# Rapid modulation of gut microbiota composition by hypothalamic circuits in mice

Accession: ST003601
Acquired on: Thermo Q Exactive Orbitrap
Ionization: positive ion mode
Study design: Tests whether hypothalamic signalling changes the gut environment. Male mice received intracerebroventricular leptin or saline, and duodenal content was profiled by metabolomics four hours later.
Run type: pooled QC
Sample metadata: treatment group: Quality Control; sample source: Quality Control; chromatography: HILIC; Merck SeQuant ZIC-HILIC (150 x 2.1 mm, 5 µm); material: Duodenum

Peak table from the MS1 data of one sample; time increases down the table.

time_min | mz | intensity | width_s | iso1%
20.04 | 152.0540 | 7.6e4 | 19 | -
20.04 | 121.0825 | 6.2e4 | 16 | -
20.04 | 636.5549 | 5.0e4 | 106 | -
20.04 | 77.0364 | 4.5e4 | 35 | -
20.04 | 96.9218 | 3.4e4 | 70 | -
20.04 | 73.0842 | 3.4e4 | 32 | -
20.10 | 188.1756 | 1.3e6 | 16 | 11
20.10 | 146.0811 | 8.2e5 | 19 | 5
20.10 | 103.1230 | 2.6e5 | 16 | -
20.10 | 164.0917 | 1.3e5 | 19 | -
20.10 | 180.0868 | 8.2e4 | 19 | -
20.10 | 117.0658 | 6.3e4 | 22 | -
20.10 | 115.0726 | 3.9e4 | 67 | -
20.15 | 110.0600 | 1.3e5 | 64 | -
20.15 | 114.0993 | 1.1e5 | 35 | -
20.15 | 154.0722 | 7.4e4 | 32 | -
20.15 | 208.9182 | 7.1e4 | 90 | -
20.15 | 231.1701 | 5.8e4 | 51 | -
20.15 | 213.1232 | 3.8e4 | 64 | -
20.15 | 174.1125 | 3.8e4 | 157 | -
20.15 | 136.0426 | 3.7e4 | 42 | -
20.15 | 137.1034 | 3.6e4 | 93 | -
20.20 | 181.9881 | 1.3e5 | 51 | -
20.20 | 114.0764 | 3.5e4 | 74 | -
20.20 | 81.0337 | 3.3e4 | 22 | -
20.36 | 196.0039 | 3.3e4 | 23 | -
20.42 | 159.1492 | 1.9e5 | 19 | -
20.47 | 142.0975 | 1.2e5 | 19 | -
20.47 | 174.1601 | 3.4e4 | 19 | -
20.53 | 208.0393 | 3.6e5 | 35 | 9
20.53 | 118.0663 | 1.5e5 | 19 | -
20.53 | 129.1385 | 1.4e5 | 19 | -
20.53 | 227.0337 | 1.2e5 | 39 | -
20.53 | 296.9704 | 7.2e4 | 26 | -
20.53 | 207.9892 | 6.3e4 | 42 | -
20.53 | 213.0182 | 6.2e4 | 32 | -
20.53 | 312.9426 | 6.2e4 | 39 | -
20.53 | 200.0229 | 4.0e4 | 29 | -
20.53 | 136.0426 | 3.7e4 | 23 | -
20.53 | 241.0494 | 3.4e4 | 26 | -
20.53 | 173.0434 | 3.4e4 | 81 | -
20.58 | 181.0284 | 6.6e5 | 39 | 7
20.58 | 225.0293 | 2.9e5 | 45 | -
20.58 | 184.0029 | 2.5e5 | 45 | -
20.58 | 125.9859 | 2.4e5 | 42 | -
20.58 | 193.9737 | 2.2e5 | 45 | -
20.58 | 102.0339 | 1.7e5 | 39 | -
20.58 | 186.0073 | 9.3e4 | 32 | -
20.58 | 140.0015 | 5.9e4 | 45 | -
20.58 | 171.0056 | 5.8e4 | 39 | -
20.58 | 222.0548 | 4.4e4 | 32 | -
20.58 | 313.9604 | 4.0e4 | 29 | -
20.58 | 84.0663 | 4.0e4 | 26 | -
20.63 | 186.0186 | 1.1e5 | 39 | -
20.63 | 122.5470 | 9.8e4 | 35 | -
20.63 | 210.9637 | 8.7e4 | 48 | -
20.63 | 220.9344 | 6.9e4 | 32 | -
20.63 | 92.0368 | 3.9e4 | 266 | -
20.63 | 295.2264 | 3.3e4 | 129 | -
20.69 | 268.9802 | 8.2e4 | 48 | -
20.69 | 203.0086 | 4.6e4 | 39 | -
20.69 | 639.5740 | 3.9e4 | 321 | -
20.69 | 132.0964 | 3.8e4 | 19 | -
20.69 | 141.0481 | 3.4e4 | 64 | -
20.74 | 139.0178 | 7.0e4 | 42 | -
20.74 | 132.1071 | 5.0e4 | 26 | -
20.74 | 237.9244 | 4.9e4 | 39 | -
20.74 | 186.0873 | 3.8e4 | 302 | -
20.74 | 222.9984 | 3.6e4 | 64 | -
20.79 | 144.9821 | 1.2e6 | 61 | -
20.79 | 130.1590 | 9.4e5 | 321 | -
20.79 | 141.1134 | 5.3e5 | 29 | -
20.79 | 114.0625 | 2.4e5 | 71 | -
20.79 | 194.1176 | 2.1e5 | 860 | -
20.79 | 151.0964 | 1.6e5 | 729 | -
20.79 | 168.1230 | 1.5e5 | 308 | -
20.79 | 241.9614 | 6.0e4 | 35 | -
20.79 | 348.3104 | 5.7e4 | 187 | -
20.79 | 251.9900 | 5.4e4 | 39 | -
20.79 | 123.0997 | 4.0e4 | 142 | -
20.79 | 244.0351 | 3.7e4 | 55 | -
20.79 | 224.9713 | 3.6e4 | 19 | -
20.79 | 376.3413 | 3.6e4 | 530 | -
20.79 | 142.0264 | 3.3e4 | 193 | -
20.85 | 100.0757 | 1.8e6 | 23 | -
20.85 | 88.0757 | 9.2e5 | 48 | -
20.85 | 96.0443 | 1.5e5 | 562 | -
20.85 | 155.0926 | 1.0e5 | 23 | -
20.85 | 638.5717 | 8.3e4 | 456 | -
20.85 | 90.0942 | 4.3e4 | 32 | -
20.85 | 158.1539 | 3.5e4 | 411 | -
20.96 | 114.0745 | 4.7e4 | 148 | -
21.12 | 104.0706 | 9.1e5 | 16 | -
21.12 | 213.1232 | 3.9e4 | 81 | -
21.17 | 141.1134 | 4.8e5 | 19 | -
21.17 | 202.1437 | 3.3e4 | 100 | -
21.28 | 110.0599 | 1.1e5 | 19 | -
21.44 | 104.0706 | 7.6e5 | 29 | -
21.44 | 132.0967 | 3.3e4 | 55 | -
21.49 | 115.0695 | 1.5e6 | 125 | -
21.49 | 150.0583 | 1.0e6 | 103 | -
21.49 | 83.0579 | 2.9e5 | 35 | -
21.49 | 114.0622 | 2.4e5 | 93 | -
21.55 | 123.0552 | 9.6e5 | 327 | -
21.55 | 79.9898 | 5.4e5 | 32 | -
21.55 | 141.1134 | 4.5e5 | 23 | -
21.55 | 167.9224 | 3.7e4 | 29 | -
21.55 | 115.0725 | 3.5e4 | 48 | -
21.60 | 83.0811 | 1.2e5 | 48 | -
21.60 | 114.0997 | 7.8e4 | 48 | -
21.60 | 611.5430 | 4.5e4 | 190 | -
21.65 | 83.0400 | 1.3e5 | 135 | -
21.65 | 114.0337 | 8.4e4 | 183 | -
21.65 | 140.1069 | 3.7e4 | 478 | -
21.76 | 72.0808 | 1.5e6 | 16 | 4
21.76 | 111.0894 | 7.8e4 | 23 | -
21.81 | 90.1043 | 3.7e4 | 13 | -
21.92 | 168.0655 | 3.3e4 | 273 | -
22.03 | 130.1590 | 8.8e5 | 16 | -
22.03 | 206.0552 | 7.0e4 | 398 | -
22.08 | 144.9821 | 1.3e6 | 90 | -
22.08 | 88.0757 | 9.4e5 | 132 | -
22.08 | 79.9897 | 5.4e5 | 26 | -
22.08 | 105.0699 | 4.1e4 | 247 | -
22.14 | 110.0600 | 1.0e5 | 51 | -
22.19 | 81.0428 | 6.9e4 | 39 | -
22.35 | 174.1349 | 8.1e4 | 22 | -
22.40 | 89.0791 | 5.0e4 | 658 | -
22.46 | 150.0913 | 3.7e4 | 321 | -
22.46 | 174.9533 | 3.3e4 | 141 | -
22.51 | 83.0804 | 1.4e5 | 19 | -
22.51 | 161.1284 | 3.8e4 | 26 | -
22.56 | 213.1232 | 3.8e4 | 131 | -
22.62 | 182.9851 | 1.3e6 | 183 | 5
22.62 | 130.1590 | 8.5e5 | 35 | -
22.62 | 197.0007 | 4.6e5 | 183 | -
22.62 | 141.1134 | 4.6e5 | 35 | -
22.62 | 114.0623 | 2.1e5 | 164 | -
22.62 | 209.9459 | 1.4e5 | 170 | -
22.62 | 154.9901 | 5.7e4 | 546 | -
22.62 | 426.3210 | 5.5e4 | 276 | -
22.62 | 217.1545 | 4.8e4 | 71 | -
22.62 | 226.9360 | 4.5e4 | 260 | -
22.62 | 155.9738 | 3.9e4 | 475 | -
22.67 | 114.0344 | 6.0e4 | 38 | -
22.67 | 190.1073 | 3.8e4 | 228 | -
22.78 | 282.1192 | 3.6e4 | 135 | -
22.83 | 83.0407 | 1.0e5 | 42 | -
22.83 | 141.9582 | 7.8e4 | 183 | -
22.83 | 83.0664 | 3.3e4 | 32 | -
22.94 | 180.9897 | 8.2e4 | 167 | -
22.94 | 215.9797 | 3.5e4 | 112 | -
22.94 | 239.6419 | 3.4e4 | 29 | -
22.99 | 144.9821 | 1.2e6 | 29 | -
22.99 | 130.1590 | 8.3e5 | 48 | -
22.99 | 141.1134 | 4.8e5 | 51 | -
23.04 | 104.0706 | 1.4e6 | 160 | -
23.04 | 61.0287 | 3.4e5 | 112 | -
23.04 | 114.0626 | 2.6e5 | 135 | -
23.04 | 118.0661 | 2.5e5 | 13 | -
23.04 | 89.1073 | 2.0e5 | 13 | -
23.04 | 111.0442 | 1.7e5 | 13 | -
23.04 | 125.1073 | 7.2e4 | 453 | -
23.04 | 112.0393 | 4.1e4 | 376 | -
23.04 | 230.2113 | 3.9e4 | 228 | -
23.04 | 223.9615 | 3.8e4 | 289 | -
23.04 | 189.1022 | 3.6e4 | 93 | -
23.04 | 186.0761 | 3.3e4 | 112 | -
23.04 | 131.1204 | 3.3e4 | 64 | -
23.04 | 115.0726 | 3.2e4 | 125 | -
23.15 | 142.9480 | 8.6e4 | 327 | -
23.15 | 175.9542 | 6.7e4 | 318 | -
23.26 | 286.6916 | 8.1e4 | 29 | 35
23.26 | 227.9254 | 3.9e4 | 67 | -
23.26 | 96.0574 | 3.8e4 | 180 | -
23.26 | 90.0942 | 3.3e4 | 23 | -
23.31 | 116.0705 | 1.5e6 | 16 | -
23.31 | 144.9821 | 1.2e6 | 48 | -
23.31 | 90.9766 | 1.2e5 | 363 | -
23.31 | 158.9640 | 7.5e4 | 260 | -
23.37 | 110.0600 | 1.1e5 | 74 | -
23.37 | 142.9385 | 3.3e4 | 350 | -
23.69 | 141.1134 | 4.3e5 | 16 | -
23.69 | 75.0917 | 7.7e4 | 32 | -
23.69 | 114.0338 | 6.8e4 | 163 | -
23.69 | 114.0997 | 5.4e4 | 45 | -
23.74 | 115.0695 | 1.1e6 | 29 | -
23.74 | 79.9898 | 5.3e5 | 32 | -
23.74 | 254.6528 | 4.9e4 | 61 | -
23.79 | 83.0578 | 3.0e5 | 45 | -
23.79 | 226.0119 | 2.0e5 | 61 | -
23.79 | 243.0020 | 8.7e4 | 64 | -
23.79 | 244.9975 | 3.4e4 | 77 | -
23.85 | 199.0011 | 2.6e5 | 51 | -
23.85 | 181.0144 | 1.0e5 | 67 | -
23.85 | 228.0074 | 8.8e4 | 54 | -
23.85 | 211.9463 | 4.4e4 | 61 | -
23.85 | 143.9585 | 3.7e4 | 29 | -
23.85 | 111.0202 | 3.5e4 | 35 | -
23.90 | 139.9878 | 2.2e5 | 61 | -
23.90 | 141.9833 | 7.9e4 | 67 | -
23.90 | 203.9711 | 6.7e4 | 70 | -
23.90 | 215.9837 | 5.5e4 | 61 | -
23.90 | 131.5335 | 3.9e4 | 48 | -
23.95 | 144.9821 | 1.2e6 | 16 | -
23.95 | 88.0757 | 8.6e5 | 45 | -
23.95 | 184.9855 | 5.6e5 | 58 | 7
23.95 | 141.1134 | 4.7e5 | 38 | -
23.95 | 201.9756 | 1.7e5 | 77 | -
23.95 | 200.9966 | 1.1e5 | 35 | -
23.95 | 183.0098 | 4.5e4 | 80 | -
24.01 | 115.0695 | 1.1e6 | 16 | -
24.01 | 130.1590 | 9.0e5 | 70 | -
24.01 | 110.0600 | 1.0e5 | 42 | -
24.01 | 188.1281 | 4.2e4 | 144 | -
24.01 | 217.9792 | 3.6e4 | 70 | -
24.06 | 137.0458 | 1.9e6 | 180 | -
24.11 | 150.0583 | 9.2e5 | 64 | -
24.11 | 121.0841 | 4.6e4 | 54 | -
24.27 | 295.2264 | 3.4e4 | 80 | -
24.33 | 278.6942 | 3.4e4 | 42 | -
24.38 | 144.9821 | 1.2e6 | 19 | -
24.38 | 88.0757 | 8.8e5 | 45 | -
24.38 | 82.0481 | 6.0e5 | 251 | -
24.38 | 135.0028 | 7.2e4 | 186 | -
24.38 | 310.3100 | 3.5e4 | 385 | -
24.43 | 83.0679 | 3.3e4 | 48 | -
24.49 | 79.9898 | 5.3e5 | 77 | -
24.49 | 110.0600 | 1.1e5 | 86 | -
24.54 | 116.0705 | 1.7e6 | 29 | -
24.54 | 115.0695 | 1.1e6 | 29 | -
24.54 | 114.0625 | 1.8e5 | 218 | -
24.54 | 172.0967 | 3.7e4 | 87 | -
24.59 | 83.0579 | 3.2e5 | 67 | -
24.65 | 195.9934 | 4.5e4 | 183 | -
24.81 | 74.0965 | 1.8e6 | 16 | -
24.81 | 116.0706 | 1.5e6 | 38 | -
24.81 | 130.1590 | 7.4e5 | 13 | -
24.81 | 225.2072 | 9.8e4 | 61 | -
25.02 | 88.0757 | 7.0e5 | 13 | -
25.08 | 104.0706 | 5.3e5 | 13 | -
25.18 | 88.0757 | 7.1e5 | 67 | -
25.24 | 74.0965 | 1.7e6 | 71 | -
25.24 | 144.9821 | 1.4e6 | 55 | -
25.24 | 61.0399 | 2.8e5 | 22 | -
25.24 | 224.0115 | 1.5e5 | 244 | -
25.24 | 201.9909 | 8.9e4 | 212 | -
25.29 | 95.0631 | 3.6e4 | 61 | -
25.50 | 144.9821 | 1.5e6 | 13 | -
25.50 | 114.0997 | 3.9e4 | 45 | -
25.56 | 130.1590 | 7.9e5 | 61 | -
25.56 | 79.9898 | 4.9e5 | 29 | -
25.56 | 61.0399 | 3.0e5 | 22 | -
25.56 | 83.0807 | 1.5e5 | 67 | -
25.56 | 277.9217 | 8.7e4 | 192 | -
25.56 | 81.0648 | 3.9e4 | 26 | -
25.56 | 154.0610 | 3.4e4 | 163 | -
25.66 | 116.0705 | 1.2e6 | 32 | -
25.72 | 82.0481 | 7.2e5 | 80 | -
25.72 | 85.0761 | 5.5e4 | 32 | -
25.77 | 82.0527 | 6.8e4 | 58 | -
25.77 | 81.0641 | 4.8e4 | 58 | -
25.82 | 218.9811 | 3.6e4 | 202 | -
25.88 | 90.0943 | 4.0e4 | 61 | -
25.98 | 79.9898 | 5.9e5 | 16 | -
26.04 | 116.0706 | 1.4e6 | 64 | -
26.09 | 208.9183 | 1.6e5 | 208 | -
26.09 | 293.8956 | 5.3e4 | 157 | -
26.09 | 95.0572 | 5.0e4 | 77 | -
26.20 | 104.1070 | 2.8e5 | 80 | 13
26.20 | 190.1074 | 3.7e4 | 22 | -
26.30 | 79.9898 | 5.4e5 | 96 | -
26.30 | 132.0768 | 3.8e5 | 13 | -
26.36 | 216.1957 | 4.1e4 | 452 | -
26.41 | 61.0399 | 2.9e5 | 61 | -
26.47 | 114.0732 | 3.4e4 | 32 | -
26.52 | 114.0344 | 3.4e4 | 23 | -
26.57 | 252.8998 | 3.8e4 | 138 | -
26.57 | 224.8921 | 3.4e4 | 196 | -
26.57 | 223.8839 | 3.3e4 | 160 | -
26.63 | 107.9668 | 1.6e6 | 221 | -
26.63 | 102.0914 | 4.5e5 | 132 | -
26.63 | 141.1134 | 3.8e5 | 189 | -
26.63 | 192.9444 | 3.6e5 | 228 | -
26.63 | 60.0447 | 2.5e5 | 29 | -
26.63 | 199.9171 | 4.7e4 | 125 | -
26.63 | 181.0971 | 4.0e4 | 433 | -
26.63 | 266.8767 | 4.0e4 | 209 | -
26.63 | 134.0712 | 3.9e4 | 218 | -
26.68 | 144.9822 | 1.7e6 | 109 | -
26.68 | 130.1590 | 7.2e5 | 90 | -
26.68 | 199.9753 | 2.5e5 | 253 | -
26.68 | 165.9254 | 1.9e5 | 215 | -
26.68 | 241.0017 | 1.4e5 | 209 | -
26.68 | 138.9953 | 7.6e4 | 212 | -
26.68 | 250.9028 | 6.9e4 | 170 | -
26.68 | 240.9436 | 4.6e4 | 180 | -
26.73 | 116.0706 | 1.4e6 | 48 | -
26.73 | 114.0704 | 1.2e5 | 74 | -
26.73 | 82.0527 | 7.1e4 | 55 | -
26.89 | 84.0574 | 5.1e5 | 276 | -
26.89 | 61.0399 | 2.8e5 | 13 | -
26.89 | 211.9519 | 4.2e4 | 154 | -
26.89 | 257.9338 | 3.6e4 | 196 | -
26.95 | 76.0394 | 7.3e5 | 32 | -
26.95 | 74.0601 | 5.3e5 | 22 | -
26.95 | 81.0424 | 1.2e5 | 39 | -
26.95 | 167.9224 | 6.5e4 | 208 | -
27.05 | 82.0481 | 8.5e5 | 19 | -
27.05 | 148.9934 | 6.4e5 | 285 | -
27.11 | 249.8438 | 4.3e4 | 167 | -
27.16 | 76.0394 | 6.4e5 | 109 | -
27.16 | 125.9388 | 3.8e4 | 234 | -
27.16 | 191.9621 | 3.8e4 | 199 | -
27.22 | 174.9533 | 6.7e4 | 196 | -
27.27 | 74.0601 | 4.7e5 | 35 | -
27.32 | 74.0965 | 1.0e6 | 16 | -
27.32 | 108.0682 | 5.8e5 | 84 | -
27.32 | 60.0811 | 3.8e5 | 404 | -
27.32 | 213.9828 | 2.4e5 | 269 | -
27.32 | 82.0527 | 8.3e4 | 48 | -
27.32 | 215.9793 | 8.1e4 | 183 | -
27.32 | 114.0988 | 4.4e4 | 148 | -
27.32 | 134.0447 | 3.4e4 | 298 | -
27.38 | 60.0447 | 3.7e5 | 58 | -
27.38 | 172.9563 | 2.2e5 | 263 | -
27.38 | 140.0706 | 5.8e4 | 167 | -
27.38 | 105.0699 | 3.5e4 | 157 | -
27.48 | 181.8993 | 8.8e4 | 116 | -
27.48 | 503.5010 | 3.9e4 | 272 | -
27.48 | 141.0481 | 3.5e4 | 276 | -
27.54 | 67.0418 | 4.2e5 | 282 | -
27.54 | 108.0575 | 1.5e5 | 286 | -
27.54 | 232.9116 | 1.0e5 | 186 | -
27.54 | 95.0572 | 5.5e4 | 61 | -
27.59 | 84.0442 | 6.8e4 | 16 | -
27.59 | 247.8468 | 5.1e4 | 125 | -
27.70 | 83.0406 | 1.8e5 | 19 | -
27.70 | 230.9148 | 1.5e5 | 231 | -
27.70 | 82.0526 | 7.9e4 | 16 | -
27.70 | 189.8883 | 4.7e4 | 119 | -
27.80 | 81.0648 | 4.4e4 | 26 | -
27.86 | 60.0447 | 4.1e5 | 13 | -
27.86 | 79.9898 | 4.0e5 | 22 | -
27.86 | 441.3400 | 4.4e4 | 19 | -
27.91 | 107.9668 | 1.2e6 | 29 | -
27.91 | 130.1590 | 6.2e5 | 26 | -
27.91 | 83.0399 | 2.1e5 | 19 | -
27.96 | 72.0808 | 5.7e5 | 22 | -
28.07 | 84.0807 | 1.8e6 | 54 | -
28.07 | 79.9898 | 4.1e5 | 13 | -
28.07 | 114.0705 | 1.1e5 | 90 | -
28.07 | 82.0527 | 8.2e4 | 16 | -
28.07 | 662.5698 | 3.3e4 | 48 | -
28.07 | 390.2999 | 3.3e4 | 301 | -
28.12 | 60.0447 | 5.8e5 | 16 | -
28.12 | 60.0811 | 3.5e5 | 45 | -
28.12 | 83.0804 | 2.6e5 | 58 | -
28.12 | 110.0200 | 1.7e5 | 138 | -
28.12 | 225.9594 | 1.0e5 | 166 | -
28.12 | 84.0442 | 8.5e4 | 32 | -
28.18 | 137.0457 | 1.1e6 | 264 | -
28.18 | 186.9299 | 1.2e5 | 179 | -
28.23 | 74.0601 | 3.8e5 | 38 | 5
28.23 | 96.0574 | 6.8e4 | 266 | -
28.23 | 164.9673 | 4.6e4 | 285 | -
28.23 | 81.0259 | 3.7e4 | 26 | -
28.28 | 74.0965 | 9.5e5 | 32 | -
28.28 | 108.0682 | 5.9e5 | 51 | -
28.28 | 94.0525 | 5.5e5 | 314 | -
28.28 | 409.3138 | 4.6e4 | 189 | -
28.34 | 114.0624 | 1.1e5 | 70 | -
28.39 | 83.0803 | 2.7e5 | 22 | -
28.39 | 66.0340 | 2.2e5 | 42 | -
28.44 | 83.0508 | 7.4e4 | 54 | -
28.44 | 81.0642 | 6.1e4 | 189 | -
28.44 | 83.0715 | 5.3e4 | 26 | -
28.44 | 205.8624 | 3.5e4 | 96 | -
28.50 | 83.0541 | 8.7e4 | 38 | -
28.55 | 130.0862 | 1.8e6 | 38 | -
28.60 | 116.0706 | 1.6e6 | 29 | -
28.60 | 72.0808 | 6.7e5 | 38 | -
28.60 | 83.0400 | 3.2e5 | 38 | -
28.71 | 83.0813 | 2.3e5 | 13 | -
28.76 | 107.9668 | 8.5e5 | 22 | -
28.76 | 369.2630 | 3.6e4 | 93 | -
28.76 | 160.0756 | 3.2e4 | 67 | -
28.87 | 72.0808 | 7.3e5 | 29 | -
28.87 | 130.1590 | 6.0e5 | 26 | -
28.87 | 88.0757 | 5.1e5 | 29 | -
28.87 | 83.0803 | 3.7e5 | 42 | -
28.87 | 130.0499 | 2.7e5 | 118 | -
28.87 | 82.0527 | 8.8e4 | 112 | -
28.87 | 758.5686 | 8.3e4 | 151 | -
28.87 | 114.0701 | 7.9e4 | 54 | -
28.87 | 196.9096 | 6.4e4 | 93 | -
28.87 | 85.0606 | 6.0e4 | 128 | -
28.87 | 782.5669 | 4.4e4 | 164 | -
28.92 | 61.0399 | 5.8e5 | 112 | -
28.92 | 76.0393 | 5.0e5 | 35 | -
